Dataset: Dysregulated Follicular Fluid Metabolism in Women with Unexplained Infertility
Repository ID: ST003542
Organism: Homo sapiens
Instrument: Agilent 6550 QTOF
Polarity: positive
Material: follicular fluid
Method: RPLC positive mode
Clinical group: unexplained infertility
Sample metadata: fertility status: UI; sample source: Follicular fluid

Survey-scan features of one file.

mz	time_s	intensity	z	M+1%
628.5479	882	1.2e4	-	-
826.7043	882	3.2e3	-	-
141.0304	882	2.6e3	-	-
309.3241	882	2.2e3	-	-
240.1790	882	2.1e3	-	-
111.0799	882	2.1e3	-	-
745.6339	882	1.9e3	-	-
492.4009	886	9.7e3	-	-
420.3162	886	3.8e3	-	-
466.4055	886	3.7e3	-	-
634.3765	886	2.9e3	-	-
676.6690	886	2.5e3	-	-
937.8915	886	2.4e3	-	-
839.7826	889	1.1e4	-	-
614.5664	889	6.7e3	-	-
771.6457	889	3.3e3	-	-
950.9022	889	3.1e3	-	-
195.1215	889	2.7e3	-	-
556.4382	889	2.5e3	-	-
397.1808	889	2.3e3	-	-
974.7983	889	2.0e3	-	-
766.6863	893	4.9e3	-	-
832.7291	893	4.1e3	-	-
261.1296	893	3.5e3	-	-
866.7370	893	3.3e3	-	-
948.8865	893	3.2e3	1	71
257.1878	893	2.5e3	-	-
772.5841	893	2.4e3	-	-
774.5939	893	2.0e3	-	-
593.5935	898	1.5e4	-	-
820.7329	898	1.3e4	-	-
866.8087	898	1.2e4	1	52
768.7019	898	1.1e4	-	-
360.3204	898	6.9e3	-	-
795.7206	898	5.8e3	-	-
116.1064	898	3.7e3	-	-
239.1472	898	3.6e3	-	-
698.6236	898	3.6e3	-	-
688.5678	898	2.3e3	-	-
614.4803	898	2.1e3	-	-
574.4240	898	2.1e3	-	-
618.4447	898	1.9e3	-	-
547.3974	898	1.8e3	-	-
854.8000	901	4.1e3	-	-
726.6531	901	3.0e3	-	-
512.4122	901	2.5e3	-	-
628.4937	901	2.5e3	-	-
963.9081	901	2.3e3	-	-
472.4333	901	2.2e3	-	-
682.5932	901	2.1e3	-	-
595.5972	901	1.9e3	-	-
717.5326	901	1.9e3	-	-
811.7514	906	9.2e3	1	36
584.5939	906	4.3e3	-	-
772.6576	906	4.3e3	-	-
990.9341	906	2.4e3	-	-
482.4010	906	2.2e3	-	-
858.6624	906	2.2e3	-	-
600.4646	906	2.1e3	-	-
965.9207	906	1.9e3	-	-
808.7329	909	1.4e4	1	53
767.6898	909	2.6e3	-	-
658.5138	909	2.4e3	-	-
662.4786	909	2.3e3	-	-
151.1108	909	2.1e3	-	-
419.3123	915	1.1e4	-	-
782.7171	915	8.7e3	-	-
714.5836	915	6.2e3	-	-
769.7050	915	5.7e3	-	-
648.3913	915	3.7e3	-	-
716.6019	915	2.8e3	-	-
625.6371	915	2.5e3	-	-
976.9185	915	2.5e3	-	-
894.8361	918	4.8e3	-	-
422.3807	918	3.9e3	-	-
810.6720	918	2.9e3	-	-
626.5679	918	2.6e3	-	-
868.7483	918	2.3e3	-	-
642.5953	922	5.4e3	-	-
773.6547	922	2.5e3	-	-
329.1557	922	2.1e3	-	-
474.2852	926	1.8e3	-	-
685.6125	931	9.2e3	-	-
840.7837	931	3.7e3	-	-
755.6898	931	2.1e3	-	-
340.3908	931	2.1e3	-	-
598.5367	935	2.2e3	-	-
688.5117	935	2.1e3	-	-
802.6833	935	1.7e3	-	-
951.8077	935	1.7e3	-	-
594.5958	939	7.2e3	-	-
700.5674	939	4.7e3	-	-
715.5862	939	3.0e3	-	-
586.5381	939	2.6e3	-	-
773.6497	939	2.4e3	-	-
122.0958	939	2.0e3	-	-
209.1191	939	2.0e3	-	-
764.6698	939	2.0e3	-	-
780.7019	943	5.5e3	-	-
895.8385	943	2.6e3	-	-
678.4702	943	2.2e3	-	-
867.7453	943	1.8e3	-	-
834.7485	947	1.4e4	-	-
193.1207	947	2.4e3	-	-
723.5225	947	2.4e3	-	-
355.2814	947	2.3e3	-	-
624.6338	951	5.7e3	-	-
165.0895	951	3.1e3	-	-
648.4622	951	2.0e3	-	-
530.4005	951	1.9e3	-	-
865.7985	956	1.1e4	-	-
744.6308	956	4.7e3	-	-
570.4537	956	2.4e3	-	-
429.3159	956	2.4e3	-	-
652.6628	956	2.0e3	-	-
280.1605	956	2.0e3	-	-
745.6184	956	1.9e3	-	-
510.4331	959	3.2e3	-	-
922.8702	959	3.1e3	1	54
976.8119	959	2.0e3	-	-
958.7979	959	1.9e3	-	-
835.7514	964	8.5e3	-	-
328.2289	964	5.4e3	-	-
284.2046	964	5.4e3	-	-
639.6536	964	5.1e3	-	-
840.7207	964	5.0e3	-	-
798.7380	964	2.9e3	-	-
526.4285	964	2.8e3	-	-
864.7211	964	2.0e3	-	-
853.7983	968	1.3e4	-	-
249.1833	968	8.7e3	-	-
352.2308	968	2.5e3	-	-
867.7422	968	1.9e3	-	-
784.6594	973	9.2e3	-	-
742.6182	973	7.6e3	1	50
728.5992	973	6.9e3	1	58
806.7172	973	6.4e3	-	-
798.6728	973	4.9e3	-	-
406.2770	973	2.9e3	-	-
165.1262	973	2.5e3	-	-
607.3870	973	2.5e3	-	-
163.0378	973	2.3e3	-	-
243.1727	973	2.2e3	-	-
965.9215	973	2.1e3	-	-
706.4333	973	2.0e3	-	-
397.1809	973	2.0e3	-	-
322.3163	973	1.9e3	-	-
687.5537	973	1.8e3	-	-
674.5495	973	1.8e3	-	-
974.7975	973	1.7e3	-	-
797.7362	976	8.2e3	-	-
710.5129	976	6.8e3	-	-
756.6305	976	6.8e3	-	-
672.5302	976	3.6e3	-	-
149.0951	976	3.5e3	-	-
568.5687	976	3.2e3	-	-
305.1553	976	3.0e3	-	-
283.1735	976	2.5e3	-	-
604.4360	976	2.3e3	-	-
467.4089	976	1.9e3	-	-
638.6507	981	1.2e4	-	-
596.6030	981	7.8e3	1	42
281.2931	981	4.9e3	-	-
493.4041	981	3.2e3	-	-
694.4898	981	2.8e3	-	-
644.4967	981	2.3e3	-	-
378.3546	981	2.3e3	-	-
770.7062	981	2.2e3	-	-
493.3169	981	2.1e3	-	-
530.4002	981	1.7e3	-	-
770.6436	984	5.9e3	-	-
686.5511	984	3.6e3	-	-
416.2823	984	3.1e3	-	-
376.2287	984	2.4e3	-	-
540.4429	989	4.2e3	-	-
722.5163	989	4.1e3	-	-
475.2924	989	2.8e3	-	-
773.6573	989	2.3e3	-	-
620.4320	989	2.1e3	-	-
614.5305	989	2.0e3	-	-
660.4663	989	1.9e3	-	-
649.3958	989	1.7e3	-	-
311.2306	993	1.2e4	-	-
434.2718	993	1.2e4	-	-
572.4849	993	1.1e4	-	-
408.3651	993	8.3e3	1	26
452.3910	993	7.9e3	1	39
364.3396	993	6.6e3	-	-
496.4171	993	5.7e3	-	-
492.3129	993	5.6e3	-	-
436.3943	993	5.5e3	-	-
575.0932	993	5.5e3	-	-
420.2564	993	4.9e3	-	-
513.3539	993	4.2e3	-	-
506.3310	993	4.1e3	-	-
392.3704	993	4.1e3	-	-
716.5317	993	4.0e3	-	-
128.1054	993	3.8e3	-	-
480.4215	993	3.8e3	-	-
540.5335	993	3.5e3	-	-
584.4675	993	3.4e3	-	-
524.4520	993	3.1e3	-	-
512.4994	993	2.8e3	-	-
558.2872	993	2.3e3	-	-
702.5497	993	2.3e3	-	-
568.4728	993	2.2e3	-	-
240.1793	993	2.1e3	-	-
105.0690	993	2.0e3	-	-
618.4485	993	1.9e3	-	-
576.4677	993	1.7e3	-	-
130.1580	999	1.1e4	-	-
298.2008	999	1.0e4	1	29
297.2139	999	7.8e3	-	-
297.1938	999	6.7e3	-	-
327.2039	999	6.1e3	-	-
550.6239	999	5.1e3	1	51
450.3548	999	3.5e3	-	-
517.4251	999	3.4e3	-	-
205.0846	999	3.3e3	-	-
313.1891	999	3.2e3	-	-
121.0381	999	3.2e3	-	-
612.5507	999	3.1e3	-	-
328.2105	999	3.1e3	-	-
504.3366	999	3.1e3	-	-
448.2967	999	2.9e3	-	-
478.2982	999	2.9e3	-	-
472.4331	999	2.8e3	-	-
416.3698	999	2.7e3	-	-
230.2464	999	2.6e3	-	-
338.2288	999	2.6e3	-	-
352.3185	999	2.4e3	-	-
431.3824	999	2.1e3	-	-
254.2461	999	2.1e3	-	-
532.4122	999	2.1e3	-	-
632.4315	999	2.1e3	-	-
474.2848	999	2.1e3	-	-
518.4008	999	1.9e3	-	-
327.2982	999	1.9e3	-	-
293.2417	999	1.9e3	-	-
343.2580	999	1.8e3	-	-
308.2050	999	1.7e3	-	-
547.3963	999	1.7e3	-	-
332.3286	1002	1.5e4	1	24
331.2163	1002	1.2e4	1	28
289.1669	1002	7.9e3	-	-
326.3754	1002	7.8e3	-	-
291.1637	1002	7.8e3	-	-
302.3033	1002	7.7e3	-	-
369.3798	1002	7.6e3	-	-
246.2410	1002	6.8e3	-	-
376.1994	1002	6.1e3	1	34
103.1307	1002	6.1e3	-	-
356.2404	1002	6.0e3	-	-
251.1257	1002	5.4e3	-	-
311.1834	1002	4.9e3	-	-
290.2670	1002	4.7e3	-	-
358.3281	1002	4.3e3	-	-
355.3658	1002	4.2e3	-	-
242.2826	1002	3.7e3	-	-
272.2565	1002	3.5e3	-	-
340.3910	1002	3.3e3	-	-
453.2314	1002	2.9e3	-	-
218.2099	1002	2.7e3	-	-
122.0957	1002	2.7e3	-	-
296.1832	1002	2.5e3	-	-
390.2620	1002	2.3e3	-	-
381.3814	1002	2.3e3	-	-
332.2788	1002	2.2e3	-	-
402.3543	1002	2.0e3	-	-
315.1851	1002	2.0e3	-	-
330.2083	1002	2.0e3	-	-
164.1419	1002	1.9e3	-	-
646.3540	1002	1.8e3	-	-
316.2095	1002	1.8e3	-	-
223.1328	1002	1.7e3	-	-
292.2101	1002	1.5e3	-	-
703.5696	1007	1.5e4	1	49
812.6100	1007	1.1e4	-	-
214.2516	1007	3.9e3	-	-
139.1213	1007	2.0e3	-	-
399.3556	1011	8.8e3	1	27
268.2614	1011	8.6e3	-	-
427.3861	1011	6.0e3	1	33
296.2922	1011	4.9e3	-	-
312.3598	1011	3.7e3	-	-
324.3239	1011	2.8e3	-	-
368.2764	1011	1.4e3	-	-
193.1573	1011	1.2e3	-	-
228.1939	1011	1.0e3	-	-
371.3244	1016	1.4e4	1	24
546.3501	1016	7.6e3	1	34
485.3552	1016	5.2e3	1	28
201.0418	1016	4.2e3	-	-
510.3515	1016	3.3e3	1	41
316.2449	1016	3.3e3	-	-
355.2145	1016	3.1e3	-	-
256.2980	1016	3.0e3	-	-
158.0951	1016	2.9e3	-	-
143.9989	1016	2.4e3	-	-
228.2670	1016	2.2e3	-	-
314.2296	1016	2.2e3	-	-
568.3363	1016	2.2e3	-	-
151.1113	1016	2.2e3	-	-
542.3192	1016	2.2e3	-	-
235.1674	1016	2.1e3	-	-
193.0098	1016	1.7e3	-	-
118.1222	1016	1.6e3	-	-
550.3761	1016	1.5e3	-	-
136.1112	1016	1.4e3	-	-
268.1525	1016	1.3e3	-	-
288.2149	1016	1.2e3	-	-
210.1123	1016	7.4e2	-	-
184.0267	1016	7.2e2	-	-
221.1881	1016	6.5e2	-	-
205.1210	1016	6.5e2	-	-
544.3354	1021	1.1e4	1	35
494.3209	1021	7.6e3	1	25
468.3041	1021	7.1e3	1	26
518.3185	1021	6.0e3	1	31
294.1582	1021	4.8e3	-	-
113.0832	1021	3.4e3	-	-
123.0798	1021	2.9e3	-	-
482.3203	1021	2.7e3	-	-
482.3563	1021	2.3e3	-	-
188.0341	1021	2.1e3	-	-
480.3405	1021	2.0e3	-	-
478.3243	1021	1.9e3	-	-
239.1045	1021	1.6e3	-	-
112.8948	1021	1.5e3	-	-
570.2589	1021	1.4e3	-	-
512.3320	1021	1.4e3	-	-
173.0114	1021	1.4e3	-	-
115.0807	1021	1.3e3	-	-
128.1423	1021	1.3e3	-	-
221.1519	1021	9.3e2	-	-
255.1201	1021	8.3e2	-	-
295.1874	1021	8.0e2	-	-
384.6895	1021	7.8e2	-	-
177.0886	1021	6.6e2	-	-
187.0654	1021	5.4e2	-	-
184.0639	1025	1.0e4	-	-
162.1115	1025	4.0e3	-	-
177.0534	1025	1.6e3	-	-
179.1064	1025	1.5e3	-	-
135.0800	1025	1.3e3	-	-
188.0693	1025	1.3e3	-	-
250.8021	1025	1.2e3	-	-
247.1425	1025	1.1e3	-	-
141.0893	1025	1.0e3	-	-
192.8437	1025	9.5e2	-	-
324.7335	1025	9.5e2	-	-
185.1266	1025	8.2e2	-	-
418.6594	1025	7.5e2	-	-
204.1217	1025	7.1e2	-	-
273.1081	1025	6.5e2	-	-
191.1418	1025	6.2e2	-	-
161.0595	1025	5.6e2	-	-
236.1480	1030	3.6e3	-	-
163.1211	1030	2.2e3	-	-
127.0723	1030	1.8e3	-	-
148.1122	1030	1.4e3	-	-
175.1169	1030	1.2e3	-	-
310.7580	1030	1.0e3	-	-
248.8048	1030	9.6e2	-	-
362.6977	1030	8.9e2	-	-
131.0848	1030	8.8e2	-	-
130.0847	1030	8.4e2	-	-
145.0661	1030	8.2e2	-	-
181.1209	1030	8.0e2	-	-
132.0798	1030	7.9e2	-	-
188.0900	1030	7.7e2	-	-
166.0858	1030	6.7e2	-	-
478.6143	1030	6.5e2	-	-
175.1459	1030	5.9e2	-	-
119.9962	1030	5.9e2	-	-
480.6118	1030	5.6e2	-	-
207.1360	1030	4.6e2	-	-
194.1166	1032	6.3e3	-	-
138.0542	1032	2.9e3	-	-
112.9989	1032	2.9e3	-	-
308.7600	1032	1.5e3	-	-
306.7632	1032	1.4e3	-	-
366.7178	1032	1.3e3	-	-
131.9291	1032	1.3e3	-	-
125.1053	1032	1.1e3	-	-
163.0747	1032	1.0e3	-	-
190.0694	1032	9.7e2	-	-
133.9693	1032	9.3e2	-	-
125.0690	1032	8.7e2	-	-
382.6916	1032	8.1e2	-	-
426.6734	1032	7.2e2	-	-
254.8214	1032	6.6e2	-	-
164.9273	1032	6.2e2	-	-
159.1146	1032	5.8e2	-	-
196.8625	1032	5.6e2	-	-
129.0539	1032	5.6e2	-	-
149.9434	1032	5.2e2	-	-
494.5885	1032	5.1e2	-	-
170.0909	1032	4.7e2	-	-
225.1463	1032	4.6e2	-	-
